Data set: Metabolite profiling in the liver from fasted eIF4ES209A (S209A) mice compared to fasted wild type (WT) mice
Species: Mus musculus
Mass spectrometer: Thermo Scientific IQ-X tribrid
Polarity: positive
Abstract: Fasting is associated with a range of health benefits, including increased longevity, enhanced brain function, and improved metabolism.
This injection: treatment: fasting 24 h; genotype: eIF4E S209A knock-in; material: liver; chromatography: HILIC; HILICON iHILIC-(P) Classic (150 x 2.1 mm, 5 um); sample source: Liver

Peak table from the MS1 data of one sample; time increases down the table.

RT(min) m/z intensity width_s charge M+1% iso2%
5.84 212.080 5.5e4 23 - - -
5.84 719.058 5.4e4 9 - - -
5.84 278.613 4.2e4 9 - - -
5.84 275.095 3.8e4 6 - - -
5.84 292.035 3.6e4 14 - - -
5.84 193.134 3.3e4 46 - - -
5.84 87.055 3.1e4 18 - - -
5.86 260.149 1.6e5 9 - - -
5.86 164.057 1.2e5 11 - - -
5.86 145.097 1.2e5 8 - - -
5.86 556.219 1.1e5 11 1 33 -
5.86 194.102 1.1e5 9 - - -
5.86 272.080 9.3e4 8 - - -
5.86 116.047 8.9e4 8 - - -
5.86 72.044 7.7e4 8 - - -
5.86 182.067 6.9e4 8 - - -
5.86 377.161 6.1e4 8 - - -
5.86 165.065 4.3e4 9 - - -
5.86 444.057 3.5e4 6 - - -
5.86 260.113 3.4e4 8 - - -
5.89 183.044 2.6e5 12 - - -
5.89 167.069 1.4e5 8 - - -
5.89 188.054 1.4e5 11 - - -
5.89 134.058 1.1e5 6 - - -
5.89 115.055 1.0e5 6 - - -
5.89 276.144 9.7e4 8 - - -
5.89 219.098 5.1e4 8 - - -
5.89 281.153 5.1e4 9 - - -
5.89 294.155 3.9e4 11 - - -
5.89 243.134 3.8e4 11 - - -
5.89 212.114 3.7e4 17 - - -
5.89 185.038 3.2e4 15 - - -
5.91 118.081 1.5e5 12 - - -
5.91 217.155 1.3e5 9 - - -
5.91 288.144 1.1e5 8 - - -
5.91 320.153 6.5e4 11 - - -
5.91 118.094 6.0e4 11 - - -
5.91 289.140 5.3e4 8 - - -
5.91 356.219 4.0e4 11 - - -
5.91 270.148 3.3e4 8 - - -
5.91 80.049 3.2e4 45 - - -
5.94 244.112 4.0e5 9 1 11 -
5.94 200.122 2.4e5 11 - - -
5.94 379.208 1.9e5 5 - - -
5.94 272.111 1.5e5 9 - - -
5.94 254.081 1.3e5 14 - - -
5.94 806.569 1.2e5 9 1 63 -
5.94 119.083 1.1e5 12 - - -
5.94 782.569 8.7e4 9 - - -
5.94 383.131 7.0e4 9 - - -
5.94 290.106 5.2e4 6 - - -
5.94 353.156 4.2e4 6 - - -
5.94 288.085 4.2e4 6 - - -
5.94 483.198 4.2e4 6 - - -
5.94 141.048 3.2e4 12 - - -
5.94 73.078 3.1e4 6 - - -
5.96 144.102 2.6e5 9 1 11 -
5.96 368.095 2.5e5 8 - - -
5.96 294.181 2.3e5 9 1 20 -
5.96 397.164 2.0e5 8 1 15 -
5.96 341.175 1.8e5 9 1 18 -
5.96 180.069 1.0e5 8 - - -
5.96 188.103 9.5e4 12 - - -
5.96 500.297 9.4e4 11 1 26 -
5.96 322.187 5.6e4 9 - - -
5.96 405.170 4.7e4 6 - - -
5.96 892.483 4.4e4 8 - - -
5.96 87.044 3.8e4 6 - - -
5.96 891.981 3.7e4 12 3 137 -
5.96 154.086 3.6e4 63 - - -
5.99 196.097 4.7e5 9 1 11 -
5.99 244.095 3.5e5 9 - - -
5.99 203.139 3.0e5 9 - - -
5.99 423.182 2.7e5 14 1 22 -
5.99 293.117 2.4e5 9 1 13 -
5.99 375.163 1.3e5 9 - - -
5.99 119.016 1.1e5 8 - - -
5.99 194.154 8.5e4 39 - - -
5.99 892.148 7.2e4 8 - - -
5.99 310.202 6.7e4 20 - - -
5.99 445.163 6.0e4 12 - - -
5.99 359.241 3.8e4 6 - - -
5.99 186.129 3.2e4 46 - - -
6.01 414.162 1.6e5 6 - - -
6.01 259.100 1.0e5 8 - - -
6.01 262.165 9.9e4 6 - - -
6.01 318.191 7.1e4 8 - - -
6.01 219.134 5.8e4 8 - - -
6.01 764.986 5.0e4 9 - - -
6.01 332.116 4.6e4 6 - - -
6.01 328.140 4.5e4 6 - - -
6.01 518.153 4.3e4 9 - - -
6.01 764.700 4.2e4 14 - - -
6.01 247.129 4.0e4 8 - - -
6.01 97.076 3.9e4 17 - - -
6.01 231.143 3.2e4 22 - - -
6.04 224.113 4.5e5 8 - - -
6.04 487.215 4.4e5 8 1 23 -
6.04 307.065 3.9e5 9 - - -
6.04 207.124 2.6e5 80 - - -
